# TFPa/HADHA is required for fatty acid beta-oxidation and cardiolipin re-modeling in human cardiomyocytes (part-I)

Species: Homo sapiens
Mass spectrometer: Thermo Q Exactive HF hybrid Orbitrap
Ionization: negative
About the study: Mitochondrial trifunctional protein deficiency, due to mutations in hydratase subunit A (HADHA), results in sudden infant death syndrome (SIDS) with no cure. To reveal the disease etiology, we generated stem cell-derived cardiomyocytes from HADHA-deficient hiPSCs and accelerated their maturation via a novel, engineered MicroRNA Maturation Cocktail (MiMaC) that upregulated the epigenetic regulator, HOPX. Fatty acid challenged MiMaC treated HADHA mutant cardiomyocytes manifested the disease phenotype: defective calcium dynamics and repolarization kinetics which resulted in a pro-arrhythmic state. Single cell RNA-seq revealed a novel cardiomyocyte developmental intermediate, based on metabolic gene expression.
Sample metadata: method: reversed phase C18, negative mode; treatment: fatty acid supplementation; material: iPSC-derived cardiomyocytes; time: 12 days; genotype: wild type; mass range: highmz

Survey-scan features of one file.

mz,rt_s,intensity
1253.899,726,3.6e4
1544.673,726,3.6e4
1287.913,726,3.2e4
1233.984,726,3.2e4
1266.924,726,3.2e4
1284.079,726,2.7e4
1307.977,726,2.5e4
1594.269,726,2.3e4
1516.643,726,2.3e4
1383.002,726,2.1e4
1245.867,726,2.1e4
1279.999,726,2.0e4
1341.009,726,2.0e4
1530.658,726,1.9e4
1374.974,726,1.8e4
1330.936,726,1.8e4
1307.898,726,2.9e4
1372.946,726,2.2e4
1310.919,726,2.1e4
1457.292,726,2.0e4
1293.941,726,2.0e4
1547.220,726,1.9e4
1270.891,726,1.8e4
1305.912,726,1.6e4
1303.157,727,2.6e4
1302.153,728,2.5e4
1241.038,728,1.8e4
1211.248,728,1.6e4
1210.921,728,2.6e4
1595.268,728,1.8e4
1337.998,728,1.3e5
1308.900,728,3.0e4
1354.992,728,1.8e4
1210.244,728,1.8e4
1254.272,728,1.7e4
1308.153,728,7.2e4
1560.695,728,3.2e4
1267.925,728,2.4e4
1396.961,728,1.7e4
1339.999,730,5.2e4
1375.147,730,4.7e4
1376.979,730,2.1e4
1353.132,730,1.9e4
1275.963,730,1.7e4
1397.031,730,1.7e4
1266.853,730,1.6e4
1242.871,730,4.9e4
1209.906,730,4.0e4
1546.681,730,2.8e4
1265.919,730,2.3e4
1547.209,730,2.2e4
1357.964,730,1.9e4
1268.891,730,2.1e4
1547.237,730,1.7e4
1251.949,731,6.4e4
1241.869,731,4.5e4
1558.689,731,4.3e4
1362.160,731,2.6e4
1358.132,731,1.8e4
1384.151,731,1.7e4
1311.938,731,3.0e4
1376.137,731,1.7e4
1370.212,731,5.9e4
1356.201,731,4.2e4
1346.175,731,3.9e4
1309.966,731,3.5e4
1375.977,731,2.2e4
1355.988,731,1.7e4
1450.122,732,1.6e4
1405.079,732,1.1e5
1285.915,732,7.2e4
1586.720,732,6.5e4
1477.119,732,6.0e4
1446.182,732,5.8e4
1240.041,732,5.2e4
1320.973,732,5.0e4
1379.998,732,5.0e4
1223.281,732,4.7e4
1319.033,732,4.6e4
1307.966,732,4.3e4
1538.187,732,4.2e4
1452.146,732,3.6e4
1373.431,732,3.3e4
1438.120,732,3.2e4
1481.144,732,3.1e4
1294.335,732,2.6e4
1322.970,732,2.6e4
1212.225,732,2.3e4
1309.898,732,2.3e4
1278.924,732,2.3e4
1425.125,732,2.3e4
1568.447,732,2.2e4
1228.021,732,2.1e4
1276.966,732,2.1e4
1746.373,732,2.1e4
1544.193,732,2.1e4
1277.991,732,2.0e4
1455.147,732,2.0e4
1502.137,732,2.0e4
1498.160,732,1.9e4
1505.156,732,1.8e4
1670.192,732,1.8e4
1491.075,732,1.8e4
1581.337,732,1.8e4
1596.479,733,3.3e4
1644.359,733,2.4e4
1312.938,733,2.4e4
1253.294,733,2.3e4
1479.991,733,2.1e4
1600.171,733,1.9e4
1489.203,733,1.9e4
1274.268,733,1.8e4
1556.127,733,2.0e4
1588.728,733,3.8e4
1227.946,733,2.2e4
1296.324,733,2.1e4
1222.278,733,5.1e4
1466.059,733,3.2e4
1416.147,733,2.9e4
1299.010,733,2.7e4
1351.995,733,2.6e4
1506.175,733,2.1e4
1719.348,734,2.5e4
1364.074,734,1.3e5
1410.116,734,9.3e4
1283.911,734,8.1e4
1286.915,734,5.7e4
1368.068,734,5.1e4
1226.949,734,4.4e4
1392.084,734,4.2e4
1684.409,734,3.9e4
1319.973,734,3.7e4
1580.133,734,2.4e4
1437.122,734,2.3e4
1340.267,734,2.2e4
1701.334,734,2.1e4
1338.364,734,2.0e4
1424.118,734,1.9e4
1353.993,734,1.9e4
1216.210,734,1.9e4
1513.107,734,1.8e4
1582.139,734,1.7e4
1597.143,734,1.6e4
1415.239,734,3.3e4
1438.277,735,6.9e4
1224.296,735,5.1e4
1342.107,735,3.8e4
1252.968,735,3.0e4
1868.572,735,2.7e4
1467.068,735,2.6e4
1298.007,735,2.6e4
1241.042,735,2.5e4
1425.129,735,2.3e4
1330.333,735,2.1e4
1398.031,735,2.1e4
1352.993,735,1.9e4
1834.440,735,1.8e4
1301.064,735,1.8e4
1589.730,735,1.8e4
1666.391,735,9.8e4
1229.980,735,9.6e4
1367.070,735,9.1e4
1388.047,735,8.9e4
1400.131,735,8.8e4
1316.015,735,7.8e4
1478.125,735,7.8e4
1238.037,735,7.3e4
1625.345,735,7.1e4
1600.735,735,7.1e4
1320.051,735,5.9e4
1238.314,735,5.3e4
1398.167,735,5.3e4
1685.411,735,5.0e4
1628.768,735,4.9e4
1264.324,735,4.6e4
1381.003,735,4.4e4
1215.965,735,4.3e4
1849.560,735,4.2e4
1644.791,735,4.0e4
1362.013,735,4.0e4
1424.260,735,4.0e4
1612.271,735,3.9e4
1544.242,735,3.9e4
1284.081,735,3.8e4
1453.146,735,3.7e4
1356.121,735,3.6e4
1321.970,735,3.5e4
1539.191,735,3.2e4
1210.280,735,3.1e4
1702.336,735,3.0e4
1614.752,735,3.0e4
1572.702,735,2.9e4
1547.222,735,2.9e4
1570.316,735,2.9e4
1295.339,735,2.8e4
1393.091,735,2.8e4
1280.002,735,2.8e4
1636.511,735,2.7e4
1590.285,735,2.6e4
1236.296,735,2.6e4
1531.231,735,2.5e4
1298.098,735,2.5e4
1546.199,735,2.5e4
1214.204,735,2.3e4
1208.261,735,2.3e4
1504.143,735,2.2e4
1448.121,735,2.2e4
1447.171,735,2.1e4
1352.386,735,2.1e4
1278.993,735,2.1e4
1581.136,735,2.1e4
1352.123,735,2.0e4
1286.281,735,2.0e4
1250.308,735,2.0e4
1422.046,735,1.9e4
1558.132,735,1.8e4
1598.159,735,1.8e4
1490.073,735,1.7e4
1323.372,735,1.7e4
1311.085,735,1.7e4
1816.417,735,1.6e4
1747.375,735,1.6e4
1519.167,736,9.1e4
1316.077,736,5.9e4
1571.319,736,4.6e4
1302.058,736,3.6e4
1537.180,736,3.5e4
1502.208,736,3.1e4
1720.358,736,2.9e4
1460.157,736,2.9e4
1745.373,736,2.8e4
1664.538,736,2.7e4
1562.204,736,2.7e4
1252.328,736,2.7e4
1642.356,736,2.6e4
1336.386,736,2.5e4
1727.356,736,2.5e4
1579.130,736,2.4e4
1257.235,736,2.4e4
1413.101,736,2.3e4
1440.504,736,2.2e4
1242.230,736,2.1e4
1465.047,736,2.1e4
1495.123,736,2.0e4
1228.218,736,2.0e4
1610.220,736,2.0e4
1277.925,736,2.0e4
1324.043,736,1.9e4
1595.263,736,1.9e4
1213.223,736,1.8e4
1316.327,736,1.8e4
1664.741,736,1.7e4
1733.819,736,1.6e4
1296.312,736,1.7e4
1645.356,736,1.6e4
1530.228,736,1.9e4
1310.082,736,1.8e4
1266.341,737,4.5e4
1630.774,737,4.4e4
1462.313,737,4.4e4
1614.273,737,3.6e4
1244.241,737,2.4e4
1297.034,737,2.2e4
1227.239,737,2.0e4
1344.354,737,2.0e4
1350.397,737,2.0e4
1394.094,737,1.9e4
1557.133,737,1.9e4
1744.370,737,1.8e4
1799.496,737,1.8e4
1271.266,737,1.7e4
1394.436,737,1.7e4
1381.416,737,1.7e4
1217.215,737,1.6e4
1939.606,737,1.6e4
1524.186,737,2.6e4
1253.331,737,2.5e4
1339.059,737,2.1e4
1278.342,737,1.9e4
1379.434,737,1.9e4
1378.431,738,1.8e4
1424.041,739,1.7e4
1386.389,739,1.6e4
1240.246,739,1.6e4
1512.347,739,8.4e4
1642.785,739,5.2e4
1241.252,739,2.1e4
1285.281,739,1.9e4
1272.272,739,1.9e4
1306.372,739,4.4e4
1556.310,739,4.3e4
1280.359,739,3.9e4
1547.234,739,2.6e4
1294.372,739,2.5e4
1298.293,739,2.5e4
1209.263,739,2.4e4
1645.794,739,2.1e4
1418.151,739,2.0e4
1312.314,739,1.8e4
1257.252,739,1.8e4
1270.270,739,1.7e4
1365.433,739,1.7e4
1380.426,739,1.8e4
1255.271,739,1.7e4
1422.476,739,1.8e4
1320.389,739,1.7e4
1201.222,740,2.6e4
1322.406,741,4.2e4
1348.420,741,3.4e4
1867.570,741,3.0e4
1336.425,741,2.7e4
1282.289,741,2.3e4
1553.395,741,2.2e4
1314.323,741,2.0e4
1671.819,741,6.1e4
1656.800,741,2.7e4
1251.308,741,2.5e4
1546.198,741,2.1e4
1250.306,741,2.0e4
1212.264,741,1.8e4
1562.402,741,6.5e4
1215.238,741,2.8e4
1340.343,741,2.1e4
1362.438,741,1.9e4
1239.302,741,1.9e4
1420.478,741,1.7e4
1327.327,741,1.9e4
1657.804,742,2.9e4
1214.236,742,3.0e4
1363.440,742,1.8e4
1228.251,742,5.5e4
1390.468,742,2.8e4
1229.252,743,5.5e4
1207.212,743,2.5e4
1279.343,743,1.9e4
1226.283,743,1.7e4
1355.363,743,1.7e4
1644.483,743,2.4e4
1383.393,743,2.0e4
1631.467,743,1.8e4
1240.299,743,1.6e4
1712.863,743,4.1e4
1392.482,743,3.3e4
1699.851,743,2.9e4
1254.311,743,2.8e4
1432.515,743,2.8e4
1588.281,743,2.4e4
1324.340,743,2.2e4
1356.370,743,2.0e4
1410.421,743,1.9e4
1292.355,743,1.9e4
1482.154,743,1.8e4
1371.390,743,1.7e4
1270.298,744,7.9e4
1624.344,744,5.9e4
1670.815,744,5.1e4
1284.313,744,5.0e4
1216.245,744,4.9e4
1242.267,744,4.9e4
1256.282,744,4.8e4
1684.831,744,4.8e4
1230.257,744,4.1e4
1672.824,744,3.9e4
1202.228,744,3.8e4
1364.453,744,3.4e4
1206.209,744,3.4e4
1218.247,744,3.4e4
1850.560,744,3.2e4
1220.225,744,3.2e4
1406.500,744,3.1e4
1249.258,744,3.1e4
1848.557,744,2.9e4
1351.443,744,2.7e4
1721.372,744,2.6e4
1293.356,744,2.5e4
1547.236,744,2.5e4
1615.276,744,2.4e4
1378.466,744,2.3e4
1234.240,744,2.2e4
1982.666,744,2.1e4
1384.399,744,2.1e4
1866.570,744,2.1e4
1369.381,744,2.0e4
1405.490,744,1.9e4
1268.330,744,1.9e4
1420.513,744,1.9e4
1869.572,744,1.9e4
1835.447,744,1.8e4
1726.356,744,1.8e4
1557.309,744,1.8e4
1534.298,744,1.8e4
1396.414,744,1.7e4
1428.445,744,1.6e4
1334.404,744,1.6e4
1339.360,744,1.7e4
1217.249,744,3.6e4
1248.255,744,3.5e4
1262.272,745,3.4e4
1698.848,745,2.5e4
1335.403,745,2.0e4
